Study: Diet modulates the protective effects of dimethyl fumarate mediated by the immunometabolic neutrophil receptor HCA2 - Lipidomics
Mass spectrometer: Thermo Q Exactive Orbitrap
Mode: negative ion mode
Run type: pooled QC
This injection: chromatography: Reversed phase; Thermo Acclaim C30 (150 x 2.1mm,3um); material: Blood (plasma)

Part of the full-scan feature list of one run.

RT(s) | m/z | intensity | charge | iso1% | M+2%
617 | 1818.1190 | 1.6e5 | - | - | -
617 | 2531.7087 | 1.6e5 | - | - | -
617 | 1842.1298 | 1.5e5 | - | - | -
617 | 845.6014 | 1.2e5 | - | - | -
617 | 992.5767 | 1.2e5 | - | - | -
617 | 820.5475 | 1.2e5 | - | - | -
621 | 1651.1788 | 3.9e5 | 1 | 76 | -
621 | 1800.1458 | 3.5e5 | - | - | -
621 | 1647.1773 | 2.2e5 | 1 | 156 | -
621 | 2499.7483 | 1.9e5 | - | - | -
624 | 2446.7413 | 7.2e5 | 1 | 74 | 53
624 | 922.6194 | 5.7e5 | - | - | -
624 | 868.5637 | 5.6e5 | - | - | -
624 | 1562.1332 | 5.5e5 | 1 | 94 | -
624 | 1721.1579 | 5.4e5 | - | - | -
624 | 1024.5229 | 5.4e5 | - | - | -
624 | 1716.1991 | 4.7e5 | - | - | -
624 | 1677.1836 | 4.5e5 | - | - | -
624 | 1746.1633 | 3.6e5 | 1 | 65 | -
624 | 2582.7182 | 2.8e5 | - | - | -
624 | 2513.7244 | 2.5e5 | - | - | -
624 | 2471.7457 | 2.5e5 | 1 | 166 | -
624 | 2516.7311 | 2.4e5 | - | - | -
624 | 2489.7316 | 2.0e5 | - | - | -
627 | 773.5356 | 9.1e5 | - | - | -
627 | 864.6124 | 8.2e5 | 1 | 54 | -
627 | 1706.1560 | 7.9e5 | 1 | 107 | -
627 | 728.5607 | 7.7e5 | 1 | 40 | -
627 | 836.5825 | 7.6e5 | - | - | -
627 | 955.5550 | 4.4e5 | - | - | -
627 | 1656.1400 | 2.7e5 | - | - | -
627 | 1572.1565 | 2.0e5 | 1 | 88 | -
631 | 1606.1218 | 8.0e5 | 1 | 109 | -
631 | 2466.7247 | 4.9e5 | - | - | -
631 | 1574.1714 | 4.7e5 | - | - | -
631 | 2371.7252 | 3.8e5 | - | - | -
631 | 2345.7051 | 3.0e5 | - | - | -
631 | 2347.7174 | 2.9e5 | 1 | 86 | -
631 | 2368.7238 | 2.6e5 | - | - | -
631 | 1577.1548 | 1.9e5 | - | - | -
635 | 1647.1446 | 6.1e5 | 1 | 93 | -
635 | 964.5255 | 6.1e5 | - | - | -
635 | 886.5823 | 5.9e5 | - | - | -
635 | 2395.7173 | 5.6e5 | - | - | -
635 | 821.5656 | 5.5e5 | - | - | -
635 | 744.6256 | 5.0e5 | - | - | -
635 | 804.7224 | 4.0e5 | - | - | -
635 | 1603.1693 | 3.4e5 | 1 | 94 | -
635 | 2407.7208 | 3.2e5 | - | - | -
635 | 438.0981 | 2.0e5 | - | - | -
639 | 1700.1257 | 8.3e5 | - | - | -
639 | 2460.6974 | 6.4e5 | - | - | -
639 | 796.5457 | 6.0e5 | - | - | -
639 | 1702.1333 | 4.2e5 | - | - | -
639 | 281.2483 | 3.8e5 | - | - | -
639 | 1554.1184 | 3.4e5 | 1 | 133 | -
639 | 812.5424 | 1.8e5 | - | - | -
643 | 2417.7234 | 8.8e5 | 1 | 150 | 93
643 | 766.5415 | 7.4e5 | 1 | 51 | -
643 | 740.5253 | 6.0e5 | 1 | 74 | -
646 | 2467.7335 | 6.3e5 | - | - | -
646 | 2441.7205 | 5.4e5 | 1 | 149 | -
646 | 845.6114 | 4.6e5 | - | - | -
649 | 839.6029 | 7.1e5 | - | - | -
649 | 808.5510 | 6.2e5 | 1 | 35 | -
649 | 2491.7436 | 5.5e5 | - | - | -
649 | 1572.0314 | 4.5e5 | - | - | -
649 | 1167.2328 | 2.9e5 | - | - | -
649 | 741.5912 | 2.9e5 | - | - | -
649 | 2290.4562 | 2.9e5 | - | - | -
649 | 1629.1871 | 2.5e5 | - | - | -
649 | 1689.1872 | 2.0e5 | - | - | -
653 | 2518.7573 | 7.9e5 | - | - | -
653 | 871.5766 | 7.2e5 | - | - | -
653 | 1678.2036 | 7.2e5 | 1 | 109 | 57
653 | 1601.1300 | 6.6e5 | - | - | -
653 | 795.5165 | 6.0e5 | 1 | 45 | -
653 | 936.5976 | 5.4e5 | 1 | 56 | -
653 | 2500.7817 | 4.8e5 | - | - | -
653 | 1656.1573 | 3.6e5 | 1 | 62 | -
653 | 1610.1356 | 3.4e5 | 1 | 132 | -
653 | 821.5943 | 2.6e5 | - | - | -
653 | 1153.5866 | 2.3e5 | - | - | -
653 | 2502.7817 | 1.9e5 | - | - | -
653 | 2568.7650 | 1.4e5 | - | - | -
656 | 1000.5217 | 9.1e5 | 1 | 64 | 32
656 | 1810.1142 | 6.9e5 | 1 | 85 | -
656 | 1014.5361 | 3.6e5 | - | - | -
656 | 854.7511 | 3.2e5 | - | - | -
656 | 1681.1801 | 2.6e5 | - | - | -
656 | 2620.6954 | 2.5e5 | - | - | -
656 | 2464.7368 | 1.6e5 | - | - | -
660 | 2609.7331 | 4.6e5 | 1 | 156 | -
660 | 948.5957 | 2.2e5 | - | - | -
660 | 984.5536 | 2.0e5 | - | - | -
663 | 1776.1578 | 7.1e5 | 1 | 81 | -
663 | 2520.7611 | 4.2e5 | - | - | -
663 | 840.6089 | 4.1e5 | - | - | -
663 | 1765.1356 | 4.1e5 | - | - | -
665 | 797.5924 | 6.9e5 | - | - | -
665 | 1742.1485 | 5.5e5 | - | - | -
665 | 1639.2356 | 4.6e5 | - | - | -
665 | 2484.7524 | 4.4e5 | 1 | 73 | 59
665 | 269.6465 | 1.6e5 | - | - | -
665 | 2443.7473 | 1.4e5 | - | - | -
669 | 2458.7371 | 8.9e5 | 1 | 172 | -
669 | 774.5450 | 7.2e5 | 1 | 38 | -
669 | 1762.1164 | 6.6e5 | 1 | 115 | 60
669 | 990.5409 | 5.2e5 | - | - | -
669 | 830.4412 | 5.2e5 | - | - | -
669 | 1502.1186 | 5.2e5 | 1 | 113 | -
669 | 2376.7549 | 5.0e5 | 1 | 99 | -
669 | 279.2325 | 4.3e5 | - | - | -
669 | 872.6051 | 4.2e5 | - | - | -
669 | 2446.7809 | 2.9e5 | - | - | -
669 | 1634.1816 | 2.0e5 | - | - | -
669 | 267.3141 | 2.0e5 | - | - | -
672 | 266.8691 | 8.6e5 | 3 | 59 | -
672 | 584.5256 | 8.1e5 | 1 | 45 | -
672 | 1660.2089 | 7.1e5 | 1 | 65 | 51
672 | 912.5928 | 6.3e5 | 1 | 60 | -
672 | 1606.1568 | 6.2e5 | 1 | 98 | 62
672 | 404.2983 | 4.3e5 | - | - | -
672 | 404.0473 | 3.9e5 | - | - | -
672 | 860.6045 | 3.8e5 | - | - | -
672 | 699.4958 | 3.4e5 | - | - | -
672 | 266.9720 | 3.4e5 | - | - | -
672 | 2548.6945 | 3.1e5 | - | - | -
672 | 2415.7791 | 3.0e5 | 1 | 139 | -
672 | 283.2642 | 1.5e5 | - | - | -
675 | 847.5827 | 6.6e5 | 1 | 57 | -
675 | 960.5495 | 3.0e5 | - | - | -
675 | 838.5559 | 2.8e5 | - | - | -
675 | 1129.5921 | 2.2e5 | - | - | -
675 | 2392.7512 | 2.2e5 | - | - | -
675 | 274.5341 | 1.2e5 | - | - | -
675 | 274.6455 | 1.1e5 | - | - | -
679 | 862.5972 | 8.8e5 | - | - | -
679 | 850.5625 | 6.3e5 | 1 | 53 | -
679 | 1528.1298 | 3.4e5 | - | - | -
681 | 2537.7327 | 6.4e5 | 1 | 161 | -
681 | 826.5638 | 6.3e5 | 1 | 41 | -
681 | 1391.9271 | 4.7e5 | - | - | -
681 | 758.5359 | 3.8e5 | - | - | -
681 | 2408.7182 | 3.7e5 | - | - | -
681 | 1604.1843 | 3.0e5 | 1 | 102 | -
685 | 1649.1583 | 7.5e5 | 1 | 101 | -
685 | 1688.0988 | 4.2e5 | 1 | 118 | 67
685 | 1718.1469 | 2.6e5 | - | - | -
685 | 2605.7229 | 2.2e5 | 1 | 133 | -
685 | 778.5633 | 2.0e5 | - | - | -
685 | 1831.0986 | 1.9e5 | - | - | -
685 | 2674.7070 | 1.6e5 | 1 | 89 | -
685 | 1702.1669 | 1.1e5 | - | - | -
685 | 2563.7517 | 1.0e5 | - | - | -
689 | 1820.1464 | 6.6e5 | 1 | 93 | 58
689 | 931.5528 | 6.5e5 | 1 | 48 | -
689 | 902.5167 | 5.1e5 | 1 | 57 | -
689 | 1044.5127 | 4.6e5 | 1 | 53 | -
689 | 1888.1322 | 2.9e5 | 1 | 110 | -
689 | 793.6218 | 2.2e5 | - | - | -
689 | 921.6327 | 2.0e5 | - | - | -
689 | 1658.1573 | 1.9e5 | 1 | 74 | -
689 | 1776.1553 | 1.4e5 | 1 | 101 | -
689 | 915.5721 | 1.3e5 | - | - | -
689 | 1899.0889 | 1.1e5 | - | - | -
689 | 1769.1537 | 1.0e5 | - | - | -
692 | 1102.5432 | 7.0e5 | 1 | 54 | -
692 | 876.5378 | 4.4e5 | 1 | 49 | -
692 | 1170.5318 | 3.9e5 | - | - | -
692 | 1112.4998 | 2.9e5 | - | - | -
692 | 872.5635 | 2.8e5 | 1 | 42 | -
692 | 815.6330 | 2.2e5 | - | - | -
692 | 980.5853 | 1.7e5 | - | - | -
692 | 1956.1237 | 1.7e5 | 1 | 95 | -
692 | 582.5474 | 1.5e5 | - | - | -
692 | 956.5373 | 1.4e5 | - | - | -
692 | 1048.5696 | 1.4e5 | - | - | -
692 | 1726.1414 | 9.6e4 | 1 | 104 | -
692 | 1844.1427 | 8.2e4 | - | - | -
696 | 789.6154 | 5.5e5 | 1 | 50 | -
696 | 702.5449 | 2.1e5 | - | - | -
696 | 1626.2067 | 1.5e5 | - | - | -
696 | 940.5593 | 1.2e5 | - | - | -
699 | 878.5156 | 7.9e5 | - | - | -
699 | 1528.1325 | 7.2e5 | 1 | 85 | -
699 | 792.5796 | 6.9e5 | 1 | 48 | -
699 | 879.6615 | 5.8e5 | - | - | -
699 | 361.1636 | 5.6e5 | - | - | -
699 | 780.5922 | 3.0e5 | 1 | 51 | -
699 | 1871.1637 | 2.1e5 | - | - | -
699 | 974.6123 | 1.6e5 | - | - | -
699 | 760.5496 | 8.3e4 | - | - | -
702 | 1734.1889 | 6.2e5 | 1 | 96 | -
702 | 814.5990 | 6.1e5 | 1 | 46 | -
702 | 1647.1386 | 5.5e5 | - | - | -
702 | 1084.5731 | 4.8e5 | - | - | -
702 | 1622.1346 | 4.3e5 | 1 | 91 | -
702 | 1802.1781 | 3.8e5 | 1 | 107 | -
702 | 1852.1890 | 3.4e5 | 1 | 114 | 85
702 | 1778.1752 | 2.5e5 | 1 | 87 | -
702 | 962.6099 | 2.3e5 | 1 | 52 | -
702 | 728.5614 | 2.0e5 | - | - | -
702 | 1652.2202 | 1.8e5 | 1 | 74 | -
702 | 1676.2251 | 1.7e5 | 1 | 150 | -
702 | 2521.7889 | 1.4e5 | 1 | 108 | -
702 | 1723.1934 | 1.3e5 | - | - | -
702 | 1847.1648 | 1.3e5 | - | - | -
705 | 894.6228 | 8.3e5 | 1 | 65 | 26
705 | 758.5717 | 8.0e5 | 1 | 44 | -
705 | 1784.2054 | 6.9e5 | 1 | 125 | 89
705 | 2528.8164 | 5.0e5 | 1 | 78 | -
705 | 2503.8137 | 4.7e5 | 1 | 132 | -
705 | 1630.2031 | 4.4e5 | 1 | 102 | 62
705 | 1655.2086 | 4.4e5 | 1 | 72 | -
705 | 900.6343 | 4.3e5 | 1 | 62 | -
705 | 2479.8088 | 4.0e5 | 1 | 98 | 83
705 | 870.5794 | 3.7e5 | 1 | 55 | -
705 | 2571.7999 | 3.4e5 | 1 | 146 | -
705 | 1896.1783 | 3.2e5 | 1 | 112 | 67
705 | 1712.1895 | 2.7e5 | - | - | -
705 | 2639.7809 | 2.6e5 | 1 | 103 | 74
705 | 2614.7788 | 2.2e5 | 1 | 88 | 89
705 | 897.5978 | 2.1e5 | - | - | -
705 | 2665.7849 | 2.1e5 | - | - | -
705 | 724.5304 | 2.0e5 | - | - | -
705 | 788.5462 | 1.9e5 | - | - | -
705 | 925.6366 | 1.9e5 | - | - | -
705 | 888.4700 | 1.6e5 | - | - | -
705 | 1921.1790 | 1.5e5 | 1 | 79 | -
705 | 938.5661 | 1.3e5 | - | - | -
705 | 2732.7499 | 1.3e5 | - | - | -
705 | 1162.5160 | 1.2e5 | - | - | -
705 | 1744.2132 | 1.1e5 | - | - | -
705 | 2590.7728 | 1.1e5 | - | - | -
705 | 1863.1508 | 9.1e4 | 1 | 80 | -
709 | 1002.5391 | 7.5e5 | 1 | 57 | -
709 | 1828.1895 | 7.4e5 | 1 | 100 | 59
709 | 1472.8843 | 5.2e5 | 1 | 73 | 39
709 | 871.6256 | 4.9e5 | 1 | 24 | -
709 | 1026.5384 | 4.2e5 | 1 | 54 | 24
709 | 846.5795 | 4.1e5 | - | - | -
709 | 800.5624 | 3.9e5 | - | - | -
709 | 1610.1512 | 3.6e5 | - | - | -
709 | 886.5814 | 3.3e5 | 1 | 62 | -
709 | 938.6107 | 3.2e5 | - | - | -
709 | 2547.7939 | 2.7e5 | 1 | 117 | 71
709 | 1094.5244 | 2.7e5 | 1 | 56 | -
709 | 873.6019 | 2.4e5 | 1 | 47 | -
709 | 1699.1931 | 2.2e5 | 1 | 65 | -
709 | 1838.1444 | 1.7e5 | 1 | 137 | -
709 | 1964.1647 | 1.3e5 | 1 | 99 | -
709 | 2707.7606 | 1.3e5 | - | - | -
709 | 1908.1378 | 1.0e5 | - | - | -
709 | 797.5334 | 9.9e4 | - | - | -
709 | 2456.7953 | 9.6e4 | - | - | -
709 | 932.6013 | 9.5e4 | - | - | -
709 | 1600.1891 | 8.4e4 | - | - | -
709 | 2658.7489 | 7.9e4 | - | - | -
712 | 1804.1896 | 6.5e5 | 1 | 93 | 58
712 | 841.6470 | 6.5e5 | 1 | 55 | -
712 | 1586.1518 | 6.2e5 | 1 | 103 | 59
712 | 1070.5271 | 4.6e5 | 1 | 57 | 39
712 | 438.0986 | 4.2e5 | - | - | -
712 | 1655.1346 | 2.8e5 | - | - | -
712 | 1138.5154 | 2.8e5 | 1 | 46 | -
712 | 954.5684 | 1.4e5 | - | - | -
712 | 2683.7625 | 1.3e5 | 1 | 104 | -
712 | 1950.1198 | 1.1e5 | 1 | 106 | -
712 | 1766.1767 | 1.1e5 | - | - | -
712 | 1884.1397 | 1.1e5 | - | - | -
712 | 1651.2127 | 9.2e4 | - | - | -
712 | 2776.7514 | 9.1e4 | - | - | -
712 | 1728.1745 | 8.0e4 | - | - | -
716 | 1872.1783 | 3.0e5 | 1 | 104 | 75
716 | 910.5197 | 2.9e5 | 1 | 61 | -
716 | 1576.1905 | 2.6e5 | 1 | 89 | 45
716 | 835.6067 | 1.8e5 | - | - | -
716 | 914.5679 | 1.7e5 | - | - | -
716 | 2009.1563 | 1.0e5 | 1 | 87 | -
716 | 941.5898 | 9.3e4 | - | - | -
716 | 986.5706 | 8.5e4 | - | - | -
719 | 704.5615 | 7.8e5 | 1 | 40 | -
719 | 1940.1661 | 1.8e5 | 1 | 106 | 79
719 | 832.5699 | 1.8e5 | 1 | 46 | -
719 | 878.5544 | 1.7e5 | - | - | -
719 | 1780.1786 | 1.6e5 | - | - | -
719 | 906.5862 | 1.6e5 | - | - | -
719 | 1713.1774 | 1.5e5 | 1 | 67 | -
719 | 1846.1649 | 1.4e5 | - | - | -
719 | 974.5732 | 9.9e4 | - | - | -
719 | 1914.1511 | 9.6e4 | - | - | -
719 | 1646.2003 | 9.2e4 | - | - | -
719 | 1725.2199 | 8.9e4 | - | - | -
719 | 1054.5574 | 8.3e4 | - | - | -
719 | 1794.1682 | 8.1e4 | - | - | -
719 | 1889.1521 | 7.0e4 | - | - | -
722 | 1602.2061 | 3.9e5 | 1 | 94 | 56
722 | 850.6449 | 3.4e5 | - | - | -
722 | 1807.1893 | 1.9e5 | 1 | 54 | -
722 | 1680.2225 | 1.8e5 | 1 | 107 | 72
722 | 982.5543 | 1.5e5 | - | - | -
722 | 1875.1748 | 1.5e5 | 1 | 54 | -
722 | 1740.1934 | 1.5e5 | - | - | -
722 | 863.5684 | 1.2e5 | - | - | -
722 | 900.5532 | 1.2e5 | - | - | -
722 | 1818.2018 | 9.8e4 | - | - | -
722 | 405.1901 | 9.7e4 | - | - | -
722 | 1796.1641 | 8.3e4 | - | - | -
725 | 936.5975 | 7.3e5 | 1 | 53 | -
725 | 752.5624 | 6.9e5 | 1 | 46 | -
725 | 1128.5594 | 6.2e5 | 1 | 54 | -
725 | 808.5873 | 4.9e5 | 1 | 43 | -
725 | 1004.5859 | 3.7e5 | 1 | 54 | -
725 | 1196.5473 | 3.3e5 | 1 | 62 | -
725 | 815.6323 | 2.1e5 | - | - | -
725 | 1264.5333 | 1.9e5 | 1 | 60 | -
725 | 1748.2125 | 1.6e5 | 1 | 104 | 69
725 | 1074.5881 | 1.3e5 | - | - | -
725 | 1816.1963 | 1.2e5 | - | - | -
725 | 1050.5425 | 1.1e5 | 1 | 78 | -
725 | 820.5517 | 1.1e5 | - | - | -
725 | 1534.8643 | 9.9e4 | - | - | -
725 | 2008.1551 | 9.6e4 | - | - | -
725 | 1118.5290 | 9.6e4 | - | - | -
725 | 990.5729 | 9.1e4 | - | - | -
725 | 916.6437 | 9.0e4 | - | - | -
725 | 837.5838 | 8.0e4 | - | - | -
725 | 1210.5656 | 6.7e4 | - | - | -
725 | 1122.5465 | 6.7e4 | - | - | -
725 | 2076.1409 | 6.4e4 | - | - | -
725 | 1186.5158 | 6.2e4 | - | - | -
725 | 1274.4873 | 5.9e4 | - | - | -
728 | 926.5709 | 3.2e5 | 1 | 66 | 23
728 | 859.5887 | 2.5e5 | 1 | 32 | -
728 | 994.5572 | 2.1e5 | 1 | 62 | 28
728 | 1072.5750 | 2.0e5 | 1 | 56 | -
728 | 674.5152 | 1.8e5 | 1 | 36 | -
728 | 1102.5424 | 1.5e5 | 1 | 55 | -
728 | 786.6130 | 1.5e5 | - | - | -
728 | 1062.5438 | 1.4e5 | 1 | 66 | -
728 | 1332.5224 | 1.2e5 | 1 | 61 | -
728 | 1035.5595 | 1.2e5 | - | - | -
728 | 1140.5627 | 1.1e5 | 1 | 70 | -
728 | 1142.5765 | 1.0e5 | - | - | -
728 | 1077.5635 | 9.0e4 | - | - | -
728 | 1400.5096 | 6.7e4 | - | - | -
728 | 1278.5504 | 4.0e4 | - | - | -
731 | 740.6078 | 1.1e5 | - | - | -
731 | 905.6797 | 9.5e4 | - | - | -
731 | 1238.5178 | 5.9e4 | - | - | -
731 | 1131.5338 | 5.9e4 | - | - | -
731 | 940.5499 | 5.8e4 | - | - | -
731 | 968.5802 | 4.9e4 | - | - | -
731 | 1008.5410 | 4.6e4 | - | - | -
734 | 957.5735 | 4.1e5 | 1 | 56 | -
734 | 860.5459 | 3.8e5 | 1 | 58 | -
734 | 836.5450 | 2.4e5 | - | - | -
734 | 768.5201 | 2.3e5 | 1 | 44 | -
734 | 928.5336 | 1.8e5 | 1 | 67 | -
734 | 772.6338 | 1.6e5 | - | - | -
734 | 818.6310 | 1.3e5 | - | - | -
734 | 756.5931 | 1.0e5 | 1 | 50 | -
734 | 730.5424 | 1.0e5 | - | - | -
734 | 1170.5300 | 9.7e4 | 1 | 51 | -
734 | 885.6032 | 6.9e4 | - | - | -
737 | 912.5387 | 6.9e5 | 1 | 55 | -
737 | 980.5262 | 5.2e5 | 1 | 49 | -
737 | 1048.5139 | 3.1e5 | - | - | -
740 | 866.6306 | 6.2e5 | 1 | 52 | -
740 | 738.5108 | 3.7e5 | 1 | 49 | -
740 | 956.6780 | 3.0e5 | 1 | 67 | -
740 | 1116.5603 | 2.1e5 | - | - | -
740 | 922.4946 | 1.1e5 | - | - | -
740 | 1184.5491 | 1.1e5 | - | - | -
740 | 902.5580 | 8.4e4 | - | - | -
743 | 786.5673 | 9.0e5 | 1 | 42 | -
743 | 980.5840 | 6.9e5 | 1 | 48 | -
743 | 834.5689 | 6.9e5 | 1 | 61 | -
743 | 908.6016 | 6.2e5 | 1 | 50 | 15
743 | 726.5466 | 5.3e5 | 1 | 49 | -
743 | 814.5996 | 4.5e5 | 1 | 56 | -
743 | 1048.5734 | 3.4e5 | 1 | 60 | -
743 | 976.5904 | 2.5e5 | 1 | 56 | -
743 | 1086.5894 | 1.9e5 | 1 | 48 | -
743 | 1044.5768 | 1.5e5 | - | - | -
743 | 990.5369 | 1.3e5 | - | - | -
743 | 1022.4980 | 1.3e5 | - | - | -
743 | 1154.5777 | 8.8e4 | - | - | -
743 | 1058.5282 | 8.4e4 | - | - | -
747 | 896.4753 | 7.7e5 | - | - | -
747 | 822.6036 | 6.4e5 | 1 | 55 | -
747 | 780.5933 | 5.6e5 | 1 | 57 | -
747 | 1514.8827 | 5.2e5 | 2 | 171 | -
747 | 886.5212 | 4.8e5 | 1 | 53 | -
747 | 764.5265 | 3.9e5 | 1 | 56 | -
747 | 982.6921 | 3.8e5 | 1 | 75 | -
747 | 870.6687 | 3.5e5 | - | - | -
747 | 1018.6025 | 3.5e5 | 1 | 59 | -
747 | 2280.4935 | 3.4e5 | 1 | 127 | 102
